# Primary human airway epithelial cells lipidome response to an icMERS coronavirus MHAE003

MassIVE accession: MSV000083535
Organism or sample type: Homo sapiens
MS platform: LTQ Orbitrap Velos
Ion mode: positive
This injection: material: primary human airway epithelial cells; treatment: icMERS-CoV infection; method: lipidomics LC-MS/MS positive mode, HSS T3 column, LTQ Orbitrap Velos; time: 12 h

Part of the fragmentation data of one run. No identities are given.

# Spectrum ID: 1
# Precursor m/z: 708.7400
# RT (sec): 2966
Mass,rel_int
184.1670,68
356.2416,100
523.7317,7
567.7290,11
585.5782,5
587.9937,5
597.7730,8
645.9167,6
648.8188,6
650.8307,7
652.5316,15
663.5673,24
665.6134,7
690.8334,47
691.8770,11
$$$$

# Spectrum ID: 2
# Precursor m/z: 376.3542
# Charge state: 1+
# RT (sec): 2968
Mass,rel_int
113.1121,8
119.1594,12
152.1982,12
165.1870,13
208.2302,4
236.2488,6
244.1975,6
272.3408,5
278.1212,10
291.6872,8
293.0826,41
294.3117,9
306.7081,5
317.7180,10
321.1895,4
358.4047,100
359.3555,46
360.1338,7
$$$$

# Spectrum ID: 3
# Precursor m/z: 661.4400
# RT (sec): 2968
Mass,rel_int
493.2499,12
549.3120,52
605.3749,100
661.4374,94
$$$$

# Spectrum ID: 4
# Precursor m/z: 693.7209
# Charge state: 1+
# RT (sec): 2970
Mass,rel_int
146.9812,14
184.0729,100
185.0765,15
340.3572,8
354.3721,35
547.4703,4
$$$$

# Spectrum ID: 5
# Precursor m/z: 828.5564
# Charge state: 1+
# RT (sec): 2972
Mass,rel_int
184.1576,18
472.2888,11
476.4032,22
562.4119,8
574.5400,12
627.7764,7
643.8981,12
686.6422,7
687.9867,8
698.6531,6
730.8048,6
743.7842,47
768.7106,43
769.8136,8
770.7788,15
794.7650,12
810.8677,100
811.7366,10
$$$$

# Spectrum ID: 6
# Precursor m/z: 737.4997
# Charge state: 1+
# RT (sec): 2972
Mass,rel_int
184.1571,36
364.4295,17
555.6930,15
597.6044,19
637.6322,10
653.6920,43
661.6746,25
662.6611,84
663.8035,8
678.7887,19
679.6556,100
680.6659,40
682.7521,9
693.7050,10
695.7500,9
719.8958,25
720.8326,63
721.8428,9
$$$$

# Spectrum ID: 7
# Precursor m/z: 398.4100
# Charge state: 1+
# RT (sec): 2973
Mass,rel_int
354.3724,7
370.4033,100
380.3875,35
$$$$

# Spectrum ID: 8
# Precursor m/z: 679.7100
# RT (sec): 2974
Mass,rel_int
184.0728,63
185.0766,11
340.3565,100
$$$$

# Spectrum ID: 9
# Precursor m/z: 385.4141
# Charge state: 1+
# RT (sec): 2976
Mass,rel_int
109.1373,5
171.2078,6
251.2646,5
255.3167,7
273.2428,11
281.3376,17
293.3086,7
297.2924,7
315.3660,12
323.2687,4
341.7653,15
349.4325,5
367.4413,100
368.3141,25
$$$$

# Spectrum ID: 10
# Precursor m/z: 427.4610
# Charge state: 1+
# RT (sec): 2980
Mass,rel_int
129.1062,6
185.1939,45
203.1149,19
217.1984,6
259.3279,4
269.3043,53
296.7709,6
315.3692,100
392.6981,7
397.6563,5
$$$$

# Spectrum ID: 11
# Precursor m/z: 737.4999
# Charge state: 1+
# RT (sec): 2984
Mass,rel_int
96.9670,6
171.1374,71
172.1400,9
184.0729,100
185.0773,18
186.0773,9
199.1746,6
211.0364,9
281.2484,8
311.2941,49
312.2954,25
481.1623,6
522.9758,6
625.0963,6
629.0380,6
632.9034,6
633.1476,6
737.5090,10
$$$$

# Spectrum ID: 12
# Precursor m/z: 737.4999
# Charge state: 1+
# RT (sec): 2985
Mass,rel_int
171.1882,28
184.2148,52
550.7502,26
551.7214,18
595.8129,23
596.7218,45
597.7528,18
609.7043,18
649.8447,18
661.8644,20
677.6812,67
678.7159,49
679.7405,27
681.6548,29
692.6805,25
718.9139,32
719.8304,100
720.8433,29
$$$$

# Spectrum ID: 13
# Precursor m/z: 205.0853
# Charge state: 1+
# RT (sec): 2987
Mass,rel_int
105.1443,8
135.0767,17
148.8872,100
149.8328,12
163.9718,7
$$$$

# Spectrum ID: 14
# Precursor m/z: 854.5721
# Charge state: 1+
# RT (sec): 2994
Mass,rel_int
184.1834,25
476.4264,12
541.6000,13
669.7832,28
715.8939,11
742.8619,19
753.8148,46
767.7339,35
769.7939,14
778.8605,19
794.0613,13
794.9130,14
795.8561,14
796.9033,21
810.8307,12
818.7715,10
836.7889,100
837.7432,49
$$$$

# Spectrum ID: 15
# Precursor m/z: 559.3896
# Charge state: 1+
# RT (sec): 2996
Mass,rel_int
503.4420,100
504.1826,6
540.6660,5
541.6336,12
$$$$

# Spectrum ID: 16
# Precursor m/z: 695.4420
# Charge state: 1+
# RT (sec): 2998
Mass,rel_int
184.0729,74
185.0765,24
186.0771,14
403.2026,8
418.2251,8
459.2642,12
471.1930,8
479.2341,10
480.2404,11
495.2645,9
509.2442,9
527.2542,100
535.2958,18
536.3044,12
583.3167,76
591.3584,20
639.3782,20
647.4199,17
$$$$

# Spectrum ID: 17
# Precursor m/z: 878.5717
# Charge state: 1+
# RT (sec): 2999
Mass,rel_int
301.1075,20
302.0429,14
339.6918,13
553.9457,13
618.7982,13
693.8593,17
762.3086,15
766.8031,30
793.9636,14
805.0330,19
817.7300,20
818.8176,57
819.9746,17
820.9235,43
832.8656,15
859.9896,28
861.0334,100
861.9889,47
$$$$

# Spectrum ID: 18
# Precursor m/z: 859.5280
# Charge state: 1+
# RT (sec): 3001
Mass,rel_int
283.1429,100
283.8319,13
577.7390,47
599.7572,44
617.7672,7
$$$$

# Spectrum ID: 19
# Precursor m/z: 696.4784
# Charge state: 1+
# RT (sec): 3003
Mass,rel_int
384.4154,10
405.2112,7
475.2867,7
481.2432,13
482.2487,11
496.2630,9
511.2479,9
527.2552,11
528.2571,68
529.2608,100
536.3009,9
537.3032,29
538.3075,9
584.3198,30
585.3229,84
593.3679,25
641.3849,24
649.4269,24
$$$$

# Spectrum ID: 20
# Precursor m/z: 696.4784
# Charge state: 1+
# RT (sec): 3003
Mass,rel_int
584.4959,4
585.5376,6
639.7910,5
640.6328,30
641.5902,44
680.6014,100
681.5239,5
$$$$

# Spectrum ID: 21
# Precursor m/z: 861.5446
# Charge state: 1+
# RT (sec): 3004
Mass,rel_int
283.1894,100
284.1707,31
285.2208,19
519.7866,5
577.8137,7
578.8236,8
579.7623,38
599.7490,12
600.7487,13
601.7678,64
605.6569,7
661.7534,5
679.7159,10
730.7737,51
805.8451,5
829.8398,5
843.8665,15
844.8859,5
$$$$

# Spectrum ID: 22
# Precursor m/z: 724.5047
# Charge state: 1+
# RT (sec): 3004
Mass,rel_int
383.1397,4
439.2025,26
455.1969,12
493.2493,11
495.2645,30
511.2597,100
549.3115,8
551.3273,8
567.3221,61
605.3740,6
623.3840,14
$$$$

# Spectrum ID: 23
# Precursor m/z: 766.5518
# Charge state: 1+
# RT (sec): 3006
Mass,rel_int
155.0099,5
184.0728,100
185.0763,13
511.2591,14
567.3215,21
623.3862,17
$$$$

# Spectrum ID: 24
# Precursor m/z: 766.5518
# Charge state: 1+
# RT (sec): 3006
Mass,rel_int
184.1403,20
185.1923,5
377.4015,7
623.6655,10
625.6948,28
636.7519,4
678.8959,5
679.7308,100
708.8866,4
747.8242,6
749.0138,18
749.7078,31
$$$$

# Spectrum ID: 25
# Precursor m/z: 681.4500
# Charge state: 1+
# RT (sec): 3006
Mass,rel_int
439.2013,7
440.2068,17
441.2105,17
457.2031,6
495.2628,10
496.2697,20
497.2715,29
511.2600,13
512.2628,72
513.2659,100
551.3140,9
553.3345,8
568.3261,38
569.3289,87
593.3387,7
607.3827,10
625.3915,27
649.4002,7
$$$$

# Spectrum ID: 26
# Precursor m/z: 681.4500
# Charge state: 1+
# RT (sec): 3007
Mass,rel_int
568.5315,8
569.5184,13
609.5906,4
623.7136,4
624.6570,39
625.5874,100
$$$$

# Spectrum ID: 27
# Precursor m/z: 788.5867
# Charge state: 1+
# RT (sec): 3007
Mass,rel_int
184.0751,38
185.0567,5
601.7079,11
602.7179,16
603.7340,100
730.8361,32
769.7874,4
770.8721,7
$$$$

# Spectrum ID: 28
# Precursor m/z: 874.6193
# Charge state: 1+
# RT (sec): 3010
Mass,rel_int
195.1278,63
688.2292,5
689.9043,100
690.8237,5
762.0098,5
815.1599,6
816.8942,5
856.3406,8
857.0669,13
857.9611,4
$$$$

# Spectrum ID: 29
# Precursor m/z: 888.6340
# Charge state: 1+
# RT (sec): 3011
Mass,rel_int
195.0550,30
210.2002,100
211.2295,43
831.8203,6
857.8169,10
870.9619,5
871.9838,13
$$$$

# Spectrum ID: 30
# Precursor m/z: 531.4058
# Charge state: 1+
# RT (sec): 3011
Mass,rel_int
111.1513,7
167.1629,4
273.3014,38
291.3246,33
345.4022,100
419.4176,7
475.5113,29
512.5878,5
513.6168,58
$$$$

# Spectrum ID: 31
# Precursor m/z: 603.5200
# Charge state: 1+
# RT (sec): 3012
Mass,rel_int
314.3820,100
343.4219,5
547.3698,5
585.7207,13
586.6772,21
$$$$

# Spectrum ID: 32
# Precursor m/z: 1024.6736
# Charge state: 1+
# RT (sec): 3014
Mass,rel_int
520.1113,5
520.8470,53
538.5342,5
682.7214,15
700.7944,4
844.8654,18
862.9932,19
866.9202,12
882.8943,6
910.9407,6
912.1003,10
967.0648,7
1006.8898,100
1007.9805,7
$$$$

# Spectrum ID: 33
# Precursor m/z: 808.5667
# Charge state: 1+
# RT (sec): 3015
Mass,rel_int
184.1159,17
537.4766,16
606.6096,5
620.8226,4
621.6458,29
648.6624,14
649.6489,55
650.6547,100
666.6237,21
678.7771,6
749.6904,5
762.7887,10
$$$$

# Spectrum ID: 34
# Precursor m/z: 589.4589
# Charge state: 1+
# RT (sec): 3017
Mass,rel_int
251.3086,5
419.2490,4
476.5800,4
513.5974,4
529.6387,13
531.7073,36
532.7810,5
533.6053,15
543.7480,4
553.8721,6
557.7203,6
570.7448,16
571.6993,100
572.5652,8
573.7626,4
$$$$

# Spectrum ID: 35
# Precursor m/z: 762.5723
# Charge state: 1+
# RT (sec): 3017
Mass,rel_int
184.1914,100
185.1577,21
186.1424,7
575.7205,10
576.8062,13
577.7131,69
606.9047,23
621.8640,18
657.7336,4
675.7838,14
703.8060,9
704.8385,50
705.8289,4
726.8906,5
744.7312,47
745.8895,14
$$$$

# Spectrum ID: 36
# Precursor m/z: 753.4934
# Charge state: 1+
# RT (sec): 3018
Mass,rel_int
146.9813,100
439.2221,5
547.4709,19
548.4730,26
569.4518,41
570.4562,51
693.4447,9
694.4511,15
$$$$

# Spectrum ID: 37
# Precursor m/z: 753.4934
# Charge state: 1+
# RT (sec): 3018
Mass,rel_int
569.7496,18
570.6986,17
693.6553,90
694.7024,100
$$$$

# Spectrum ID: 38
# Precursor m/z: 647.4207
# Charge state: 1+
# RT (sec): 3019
Mass,rel_int
479.2339,10
535.2964,66
591.3591,100
647.4216,71
$$$$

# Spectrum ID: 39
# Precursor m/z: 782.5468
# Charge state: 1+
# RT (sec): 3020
Mass,rel_int
184.1762,100
185.1726,20
208.1291,4
599.8264,11
641.8442,30
647.6913,26
670.8385,6
684.0439,5
695.6355,72
696.7450,4
707.8083,5
721.9535,6
722.7148,12
723.7041,54
763.8766,8
764.9427,20
765.8153,7
$$$$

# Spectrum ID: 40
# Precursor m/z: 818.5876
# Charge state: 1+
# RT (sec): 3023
Mass,rel_int
184.2344,16
246.2275,7
597.6395,7
609.8036,22
633.9224,51
635.7651,7
643.7493,10
659.7073,9
677.8503,17
706.9730,17
733.8562,7
759.5601,34
760.8007,22
773.7933,11
782.9828,10
784.5620,21
800.9060,100
801.9539,43
$$$$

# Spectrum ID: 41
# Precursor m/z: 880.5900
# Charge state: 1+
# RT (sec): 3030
Mass,rel_int
463.3788,11
475.5779,19
569.3722,56
577.7437,13
609.9219,11
612.7842,16
665.4718,16
679.8616,15
741.9293,13
762.5037,16
767.2764,14
768.8939,50
775.7675,14
806.1163,13
822.8589,36
849.0127,24
862.9469,100
863.9039,29
$$$$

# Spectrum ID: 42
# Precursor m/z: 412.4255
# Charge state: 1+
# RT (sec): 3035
Mass,rel_int
127.9924,6
136.9231,6
189.1902,4
281.8528,5
287.8724,6
306.1400,5
354.4078,12
355.6606,11
357.7074,6
359.7103,11
382.6670,44
384.6792,34
393.8468,23
395.6603,100
$$$$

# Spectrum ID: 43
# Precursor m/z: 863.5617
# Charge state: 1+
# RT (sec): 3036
Mass,rel_int
287.2287,4
520.7986,6
521.7993,22
539.7339,7
577.7057,4
581.6127,10
603.0061,6
603.8269,18
787.8618,11
803.8757,6
805.2512,6
805.9866,7
845.9022,100
846.9597,9
$$$$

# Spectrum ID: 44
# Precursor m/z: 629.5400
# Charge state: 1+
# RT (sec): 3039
Mass,rel_int
271.2568,5
339.3972,51
340.3886,100
341.3824,69
517.5144,10
571.6270,5
610.9139,7
611.7445,22
$$$$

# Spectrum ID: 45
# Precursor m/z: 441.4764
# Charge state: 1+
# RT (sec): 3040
Mass,rel_int
111.0437,9
121.1017,7
129.0735,7
142.0857,9
174.2256,6
175.1109,24
178.9982,6
189.1264,20
203.1423,19
217.1576,11
231.1736,88
249.8467,7
273.2206,100
327.3795,19
395.4037,10
397.4222,14
422.4796,6
423.4027,27
$$$$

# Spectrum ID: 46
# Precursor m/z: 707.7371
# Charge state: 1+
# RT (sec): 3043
Mass,rel_int
184.0729,100
185.0767,6
186.0776,5
354.3719,19
355.3761,17
$$$$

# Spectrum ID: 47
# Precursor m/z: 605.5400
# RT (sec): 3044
Mass,rel_int
149.1455,10
151.1956,7
165.2007,6
265.3349,100
267.3050,24
324.3659,4
530.6926,32
531.7591,19
545.7155,4
547.7516,5
548.8320,14
549.6003,27
569.7772,4
586.8336,7
587.7647,24
$$$$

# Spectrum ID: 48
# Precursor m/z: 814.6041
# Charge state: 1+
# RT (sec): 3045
Mass,rel_int
184.1837,33
627.9661,9
628.8784,13
629.7760,100
756.8989,6
796.8949,13
$$$$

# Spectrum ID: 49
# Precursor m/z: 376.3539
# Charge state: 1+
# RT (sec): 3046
Mass,rel_int
95.0854,1
135.0797,1
151.0744,1
293.1868,1
302.1848,1
376.3543,100
$$$$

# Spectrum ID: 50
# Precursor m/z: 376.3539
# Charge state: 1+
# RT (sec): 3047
Mass,rel_int
83.1086,33
136.1625,19
149.1314,24
157.1525,29
195.1658,28
221.2795,38
250.1469,31
250.9060,32
277.3308,34
298.1789,20
304.1420,32
313.3739,38
318.3800,100
331.4046,70
334.3557,84
342.4225,65
359.2759,38
360.3034,42
$$$$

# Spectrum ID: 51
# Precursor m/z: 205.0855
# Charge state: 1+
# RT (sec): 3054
Mass,rel_int
109.1344,10
123.1665,19
135.0307,22
149.0850,100
162.9812,26
188.1508,11
$$$$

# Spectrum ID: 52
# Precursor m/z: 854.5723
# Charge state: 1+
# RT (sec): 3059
Mass,rel_int
476.5403,14
575.8019,24
577.8799,14
599.9531,15
600.6081,12
649.7400,12
669.7633,19
725.9152,14
741.8320,18
742.9004,15
756.9150,12
792.7113,12
794.8599,46
796.8047,28
820.8339,13
822.6503,21
836.7648,100
837.8551,67
$$$$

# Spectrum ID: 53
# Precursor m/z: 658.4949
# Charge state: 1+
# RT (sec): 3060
Mass,rel_int
294.2590,29
320.3307,11
322.2502,37
337.3961,10
459.3868,28
546.5473,16
571.6375,28
583.7025,11
599.8025,21
600.6143,23
601.6826,17
602.6469,13
613.6476,14
626.6908,87
627.7767,54
639.7203,56
640.7224,100
641.6508,44
$$$$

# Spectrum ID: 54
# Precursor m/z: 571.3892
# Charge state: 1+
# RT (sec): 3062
Mass,rel_int
424.8345,7
436.7858,4
440.7229,7
459.6900,5
468.7538,4
496.8421,5
511.5959,6
513.7391,13
515.5663,100
516.4797,8
535.8021,5
536.6699,7
552.7767,55
553.7493,85
554.6547,14
563.5665,7
$$$$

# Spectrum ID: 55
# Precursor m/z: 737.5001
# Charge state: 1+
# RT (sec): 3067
Mass,rel_int
552.1207,8
552.7609,24
639.7310,17
647.7426,6
661.9489,4
679.0026,6
679.7013,100
680.6786,6
681.5873,7
691.7078,8
719.0840,5
719.8473,21
720.9122,5
$$$$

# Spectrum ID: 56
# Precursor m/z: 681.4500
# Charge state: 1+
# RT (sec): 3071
Mass,rel_int
438.1909,8
439.1958,6
475.2622,8
493.2472,9
494.2528,34
495.2554,44
496.2693,9
497.2696,11
549.3109,7
550.3140,45
551.3179,100
606.3783,11
607.3809,47
663.4453,6
$$$$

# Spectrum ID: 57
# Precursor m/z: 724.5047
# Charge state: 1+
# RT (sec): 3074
Mass,rel_int
495.2640,5
549.3112,39
551.3273,9
605.3743,100
607.3903,5
661.4366,93
679.4467,9
$$$$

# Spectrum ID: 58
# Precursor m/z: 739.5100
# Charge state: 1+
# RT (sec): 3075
Mass,rel_int
184.2286,5
475.5415,11
597.6979,7
598.7094,100
641.7225,8
648.7740,11
679.9688,6
680.6893,37
681.7295,37
720.8353,5
721.9237,19
722.6154,59
$$$$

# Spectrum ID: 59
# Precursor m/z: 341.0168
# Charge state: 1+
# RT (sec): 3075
Mass,rel_int
91.0573,3
324.9862,37
341.0173,100
$$$$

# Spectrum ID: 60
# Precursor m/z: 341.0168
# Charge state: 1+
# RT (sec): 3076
Mass,rel_int
325.1243,100
$$$$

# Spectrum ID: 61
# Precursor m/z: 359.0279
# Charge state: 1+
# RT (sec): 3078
Mass,rel_int
121.1484,7
191.8312,18
205.0793,12
261.2802,24
299.8410,73
302.2515,11
303.2415,28
311.7616,14
312.6721,27
327.3951,16
330.7392,100
343.2385,42
$$$$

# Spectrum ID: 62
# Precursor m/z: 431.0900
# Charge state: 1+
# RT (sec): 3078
Mass,rel_int
149.0446,29
150.0434,4
151.0412,10
167.0551,11
169.0516,4
326.9828,5
341.0163,8
342.0178,6
343.0148,40
359.0278,18
360.0284,17
361.0252,100
431.0861,9
$$$$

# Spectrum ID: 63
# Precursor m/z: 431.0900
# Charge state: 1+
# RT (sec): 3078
Mass,rel_int
341.1856,18
342.1864,20
343.1519,100
343.8316,8
$$$$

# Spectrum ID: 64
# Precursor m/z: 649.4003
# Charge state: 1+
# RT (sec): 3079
Mass,rel_int
227.2001,19
228.2036,5
255.2312,17
256.2349,5
363.1711,19
387.1711,47
419.2337,9
443.2339,7
481.2127,13
495.2650,10
537.2752,100
551.3281,6
593.3383,78
649.3999,18
$$$$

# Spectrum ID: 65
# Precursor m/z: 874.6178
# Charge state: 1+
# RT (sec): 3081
Mass,rel_int
195.0945,37
196.1783,45
679.6829,11
680.6965,10
689.2473,5
689.8571,100
757.8412,4
856.9066,13
$$$$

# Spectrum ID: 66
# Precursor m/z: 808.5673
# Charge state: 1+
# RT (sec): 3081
Mass,rel_int
184.1416,55
222.2552,10
341.2634,5
477.4812,8
537.4742,50
550.4698,6
606.5950,17
620.6418,16
621.6512,79
622.5945,6
648.6384,12
649.6529,36
650.6447,100
666.6639,53
678.7281,7
721.7299,9
749.8647,5
762.8077,36
$$$$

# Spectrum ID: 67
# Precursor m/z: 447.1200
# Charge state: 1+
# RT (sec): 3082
Mass,rel_int
149.0445,27
150.0437,5
151.0414,11
167.0550,12
225.0428,7
326.9851,4
341.0131,11
342.0155,8
343.0148,39
344.9932,5
359.0275,18
360.0278,17
361.0249,100
$$$$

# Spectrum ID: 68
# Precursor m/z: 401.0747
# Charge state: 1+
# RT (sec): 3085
Mass,rel_int
123.0880,15
175.2266,22
200.2507,15
207.2306,27
212.2066,20
233.2109,41
255.7612,17
284.7581,17
300.3698,100
313.3017,23
341.3200,35
342.4148,17
345.4074,48
371.3438,99
371.9565,17
373.3099,16
392.1324,16
$$$$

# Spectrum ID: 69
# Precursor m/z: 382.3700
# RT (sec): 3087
Mass,rel_int
123.1597,39
123.9115,7
152.0438,6
222.0284,5
322.7678,100
327.2392,17
341.3343,33
347.3352,8
364.4221,96
$$$$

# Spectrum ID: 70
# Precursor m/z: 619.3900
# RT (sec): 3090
Mass,rel_int
507.2650,100
563.3269,84
619.3900,25
$$$$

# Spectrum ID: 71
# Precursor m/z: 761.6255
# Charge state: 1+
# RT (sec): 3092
Mass,rel_int
184.1788,100
281.0494,6
309.3634,8
435.7447,7
477.0789,7
506.3636,13
575.9768,15
576.8447,80
603.1222,6
619.9580,6
620.8546,23
643.9750,6
685.8734,7
699.7095,9
702.8231,7
703.8903,15
743.8967,22
744.9027,8
$$$$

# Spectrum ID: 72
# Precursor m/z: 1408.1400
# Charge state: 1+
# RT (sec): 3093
Mass,rel_int
703.8729,80
704.8157,100
705.8014,24
718.8607,5
886.8721,50
887.9169,75
888.9203,22
$$$$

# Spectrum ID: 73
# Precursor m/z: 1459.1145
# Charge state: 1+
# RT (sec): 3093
Mass,rel_int
703.7937,49
756.7646,88
770.7643,9
939.8354,100
$$$$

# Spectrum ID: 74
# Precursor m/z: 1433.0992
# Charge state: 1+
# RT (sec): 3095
Mass,rel_int
703.8086,60
704.8771,32
717.9486,4
730.7683,79
731.8401,36
744.8459,9
745.8063,4
913.8500,100
914.8590,55
$$$$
